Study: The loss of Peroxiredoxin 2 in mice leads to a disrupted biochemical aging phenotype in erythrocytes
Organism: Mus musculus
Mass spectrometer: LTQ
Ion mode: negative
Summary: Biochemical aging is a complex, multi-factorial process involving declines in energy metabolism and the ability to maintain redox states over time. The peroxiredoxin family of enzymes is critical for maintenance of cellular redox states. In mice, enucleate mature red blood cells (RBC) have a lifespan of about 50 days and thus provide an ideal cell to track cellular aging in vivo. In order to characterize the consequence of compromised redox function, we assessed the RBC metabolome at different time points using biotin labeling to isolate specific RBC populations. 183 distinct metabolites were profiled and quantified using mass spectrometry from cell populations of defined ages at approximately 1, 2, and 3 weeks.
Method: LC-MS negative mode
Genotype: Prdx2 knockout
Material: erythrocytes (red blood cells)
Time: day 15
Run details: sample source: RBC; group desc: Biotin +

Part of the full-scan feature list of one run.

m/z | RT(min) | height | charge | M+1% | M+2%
211.1 | 4.61 | 1.7e4 | 1 | 25 | -
157.2 | 4.62 | 6.6e4 | - | - | -
145.0 | 4.64 | 4.8e4 | - | - | -
293.1 | 4.66 | 2.2e5 | 1 | 18 | 3
243.2 | 4.69 | 2.8e5 | 1 | 15 | 2
305.1 | 4.75 | 4.2e4 | 1 | 21 | 5
106.4 | 4.76 | 2.9e4 | - | - | -
424.8 | 4.81 | 4.6e4 | 1 | 14 | 3
362.8 | 4.81 | 2.3e4 | - | - | -
311.1 | 4.81 | 1.9e4 | - | - | -
299.2 | 4.84 | 2.4e4 | 1 | 16 | -
313.2 | 4.86 | 6.2e4 | 1 | 21 | 12
190.3 | 4.93 | 6.3e6 | 1 | 10 | 1
189.5 | 4.93 | 1.6e6 | - | - | -
188.5 | 4.93 | 1.7e5 | - | - | -
236.1 | 4.93 | 4.4e4 | 1 | 26 | -
381.1 | 4.93 | 3.2e4 | 1 | 10 | 7
380.0 | 4.93 | 1.4e4 | - | - | -
257.2 | 4.94 | 1.6e4 | - | - | -
250.8 | 4.94 | 1.4e4 | - | - | -
187.3 | 4.94 | 1.3e4 | - | - | -
297.2 | 4.96 | 1.4e5 | 1 | 20 | -
171.2 | 4.96 | 4.9e4 | - | - | -
645.0 | 5.01 | 3.2e4 | 1 | 40 | 7
339.2 | 5.01 | 1.6e4 | 1 | 25 | -
474.7 | 5.02 | 5.9e4 | 1 | 8 | 2
412.9 | 5.02 | 3.1e4 | 1 | 8 | -
277.2 | 5.02 | 1.6e4 | - | - | -
257.2 | 5.05 | 1.6e4 | 1 | 20 | -
211.1 | 5.06 | 2.0e4 | - | - | -
407.4 | 5.06 | 1.7e4 | 1 | 29 | -
447.2 | 5.06 | 1.5e4 | 1 | 21 | 29
271.2 | 5.07 | 4.4e4 | 1 | 18 | -
279.2 | 5.07 | 2.7e4 | 1 | 24 | -
292.0 | 5.07 | 2.1e4 | - | - | -
299.2 | 5.08 | 2.3e4 | 1 | 21 | -
339.2 | 5.08 | 5.9e4 | 1 | 26 | -
330.7 | 5.10 | 2.4e4 | - | - | -
377.8 | 5.11 | 3.0e4 | 1 | 23 | 9
316.2 | 5.11 | 1.8e4 | - | - | -
341.2 | 5.11 | 3.3e4 | 1 | 25 | -
277.1 | 5.12 | 2.6e5 | 1 | 18 | 4
338.8 | 5.12 | 1.1e5 | - | - | -
338.1 | 5.12 | 3.1e4 | - | - | -
185.2 | 5.12 | 2.8e4 | - | - | -
353.3 | 5.13 | 1.7e4 | 1 | 23 | -
310.3 | 5.13 | 5.9e4 | - | - | -
149.2 | 5.13 | 3.4e4 | - | - | -
194.1 | 5.13 | 2.8e4 | 1 | 16 | -
310.8 | 5.14 | 2.3e5 | 1 | 16 | -
249.2 | 5.14 | 2.1e5 | 1 | 17 | -
742.2 | 5.15 | 2.5e4 | 1 | 50 | 14
325.2 | 5.16 | 2.2e4 | - | - | -
362.8 | 5.16 | 1.7e4 | - | - | -
378.7 | 5.17 | 2.4e4 | - | - | -
266.4 | 5.17 | 1.9e4 | - | - | -
367.3 | 5.18 | 5.1e4 | 1 | 25 | -
726.2 | 5.18 | 2.1e4 | - | - | -
229.0 | 5.18 | 1.6e4 | - | - | -
290.2 | 5.18 | 2.3e4 | - | - | -
463.7 | 5.20 | 3.1e4 | 1 | 31 | 9
402.2 | 5.20 | 2.5e4 | - | - | -
241.3 | 5.20 | 1.6e4 | - | - | -
222.4 | 5.21 | 3.1e4 | 1 | 25 | 8
398.2 | 5.21 | 1.6e4 | - | - | -
105.9 | 5.21 | 1.3e4 | - | - | -
381.3 | 5.21 | 2.4e5 | 1 | 22 | -
199.2 | 5.22 | 3.2e5 | 1 | 14 | -
124.1 | 5.23 | 4.7e4 | - | - | -
632.1 | 5.24 | 2.9e4 | 1 | 43 | 15
646.1 | 5.24 | 1.3e5 | 1 | 39 | 9
269.3 | 5.24 | 2.6e4 | 1 | 29 | -
175.1 | 5.24 | 1.9e4 | - | - | -
295.3 | 5.24 | 1.7e4 | - | - | -
456.5 | 5.25 | 5.2e5 | 1 | 14 | 4
412.9 | 5.25 | 9.6e4 | 1 | 25 | -
474.2 | 5.25 | 2.7e4 | - | - | -
443.7 | 5.25 | 1.7e4 | - | - | -
474.6 | 5.25 | 1.7e4 | - | - | -
453.3 | 5.25 | 1.5e4 | - | - | -
487.6 | 5.25 | 1.3e4 | - | - | -
456.6 | 5.26 | 2.4e5 | 1 | 30 | 8
478.0 | 5.26 | 8.1e4 | 1 | 35 | -
455.6 | 5.26 | 5.1e4 | - | - | -
395.4 | 5.26 | 3.2e4 | 1 | 36 | -
480.0 | 5.26 | 2.9e4 | 1 | 43 | 12
297.3 | 5.26 | 6.0e4 | 1 | 28 | -
250.4 | 5.26 | 3.2e4 | - | - | -
265.2 | 5.26 | 3.0e4 | - | - | -
326.5 | 5.26 | 2.1e4 | - | - | -
397.3 | 5.26 | 1.8e4 | - | - | -
357.1 | 5.26 | 1.7e4 | - | - | -
412.3 | 5.26 | 1.7e4 | - | - | -
339.4 | 5.27 | 2.0e4 | - | - | -
225.3 | 5.28 | 3.9e4 | 1 | 16 | -
238.4 | 5.28 | 2.0e4 | - | - | -
764.4 | 5.29 | 3.3e4 | 1 | 52 | -
834.3 | 5.29 | 1.7e4 | - | - | -
449.5 | 5.29 | 1.7e4 | - | - | -
722.5 | 5.29 | 1.5e4 | - | - | -
393.2 | 5.29 | 1.4e4 | - | - | -
213.2 | 5.29 | 3.8e7 | 1 | 13 | 1
426.9 | 5.29 | 3.0e6 | 1 | 20 | 4
426.1 | 5.29 | 6.5e5 | - | - | -
258.9 | 5.29 | 3.7e5 | 1 | 13 | 4
854.3 | 5.29 | 9.2e4 | 1 | 53 | 24
273.3 | 5.29 | 2.8e4 | - | - | -
274.1 | 5.29 | 2.6e4 | - | - | -
113.1 | 5.29 | 2.5e4 | - | - | -
325.7 | 5.29 | 2.4e4 | - | - | -
166.2 | 5.29 | 1.9e4 | - | - | -
439.4 | 5.29 | 1.9e4 | - | - | -
289.0 | 5.29 | 1.8e4 | - | - | -
307.2 | 5.29 | 1.7e4 | - | - | -
242.7 | 5.29 | 1.5e4 | - | - | -
237.3 | 5.29 | 1.4e4 | - | - | -
450.4 | 5.29 | 1.4e4 | - | - | -
582.0 | 5.29 | 1.3e4 | - | - | -
277.3 | 5.30 | 1.1e5 | 1 | 14 | -
338.3 | 5.30 | 2.4e4 | - | - | -
258.4 | 5.30 | 2.2e4 | - | - | -
492.0 | 5.30 | 1.6e4 | - | - | -
299.2 | 5.31 | 1.2e5 | - | - | -
338.9 | 5.31 | 9.6e4 | - | - | -
399.1 | 5.31 | 2.7e4 | 1 | 41 | -
460.4 | 5.31 | 2.6e4 | - | - | -
398.6 | 5.31 | 2.3e4 | - | - | -
384.7 | 5.31 | 4.4e4 | - | - | -
359.3 | 5.31 | 2.8e4 | - | - | -
456.6 | 5.31 | 1.5e4 | - | - | -
461.1 | 5.31 | 1.5e4 | - | - | -
360.3 | 5.31 | 1.4e4 | - | - | -
385.2 | 5.32 | 1.0e5 | 1 | 34 | -
409.3 | 5.32 | 4.2e4 | 1 | 36 | 25
428.4 | 5.32 | 3.5e4 | - | - | -
383.1 | 5.32 | 2.6e4 | - | - | -
332.4 | 5.32 | 2.0e4 | - | - | -
233.2 | 5.32 | 1.6e4 | 1 | 26 | -
311.3 | 5.33 | 1.5e5 | 1 | 24 | 13
372.8 | 5.33 | 5.0e4 | - | - | -
239.3 | 5.33 | 3.2e4 | - | - | -
324.5 | 5.33 | 1.3e4 | - | - | -
253.5 | 5.34 | 7.0e6 | - | - | -
509.3 | 5.34 | 1.0e6 | 1 | 28 | 4
508.5 | 5.34 | 8.3e5 | - | - | -
857.5 | 5.34 | 3.4e4 | - | - | -
764.5 | 5.34 | 3.1e4 | - | - | -
505.3 | 5.34 | 2.7e4 | - | - | -
421.3 | 5.34 | 2.5e4 | 1 | 32 | -
321.4 | 5.34 | 2.5e4 | - | - | -
846.2 | 5.34 | 1.8e4 | 1 | 38 | -
405.7 | 5.34 | 1.5e4 | - | - | -
572.6 | 5.34 | 1.5e4 | - | - | -
266.4 | 5.34 | 1.5e4 | - | - | -
503.7 | 5.34 | 1.4e4 | - | - | -
286.4 | 5.34 | 1.3e4 | - | - | -
254.4 | 5.35 | 1.8e7 | 1 | 16 | 2
252.5 | 5.35 | 1.3e6 | - | - | -
251.5 | 5.35 | 2.5e5 | - | - | -
507.2 | 5.35 | 2.3e5 | - | - | -
300.2 | 5.35 | 1.3e5 | - | - | -
250.6 | 5.35 | 8.5e4 | - | - | -
352.7 | 5.35 | 8.4e4 | - | - | -
299.3 | 5.35 | 8.2e4 | - | - | -
314.4 | 5.35 | 4.4e4 | - | - | -
468.2 | 5.35 | 3.6e4 | - | - | -
505.7 | 5.35 | 2.8e4 | - | - | -
249.5 | 5.35 | 2.0e4 | - | - | -
504.7 | 5.35 | 2.0e4 | - | - | -
119.2 | 5.35 | 1.6e4 | - | - | -
291.3 | 5.36 | 9.6e4 | 1 | 31 | -
482.2 | 5.36 | 6.5e4 | 1 | 27 | -
481.4 | 5.36 | 4.4e4 | - | - | -
106.2 | 5.36 | 3.2e4 | - | - | -
454.7 | 5.36 | 2.0e4 | - | - | -
469.1 | 5.36 | 2.0e4 | - | - | -
219.2 | 5.36 | 1.5e4 | - | - | -
217.2 | 5.36 | 1.5e4 | - | - | -
413.3 | 5.36 | 1.4e4 | - | - | -
227.3 | 5.36 | 1.5e6 | 1 | 15 | 2
248.3 | 5.36 | 1.6e4 | - | - | -
497.4 | 5.36 | 1.4e4 | - | - | -
273.1 | 5.36 | 1.4e4 | - | - | -
301.3 | 5.38 | 1.5e5 | - | - | -
425.3 | 5.38 | 1.8e4 | - | - | -
278.3 | 5.38 | 1.4e4 | - | - | -
325.3 | 5.38 | 2.2e5 | 1 | 19 | -
106.7 | 5.38 | 9.7e4 | - | - | -
386.8 | 5.38 | 5.5e4 | 1 | 31 | -
355.1 | 5.38 | 1.4e4 | 1 | 27 | -
437.4 | 5.38 | 1.3e4 | - | - | -
293.3 | 5.39 | 3.4e4 | 1 | 21 | -
171.2 | 5.39 | 1.8e4 | - | - | -
544.2 | 5.40 | 3.9e4 | 1 | 38 | 21
302.5 | 5.40 | 5.6e4 | - | - | -
453.4 | 5.40 | 1.7e4 | - | - | -
489.3 | 5.40 | 1.5e4 | - | - | -
365.4 | 5.40 | 1.4e4 | - | - | -
305.3 | 5.41 | 7.0e4 | 1 | 20 | 16
270.4 | 5.41 | 5.7e4 | - | - | -
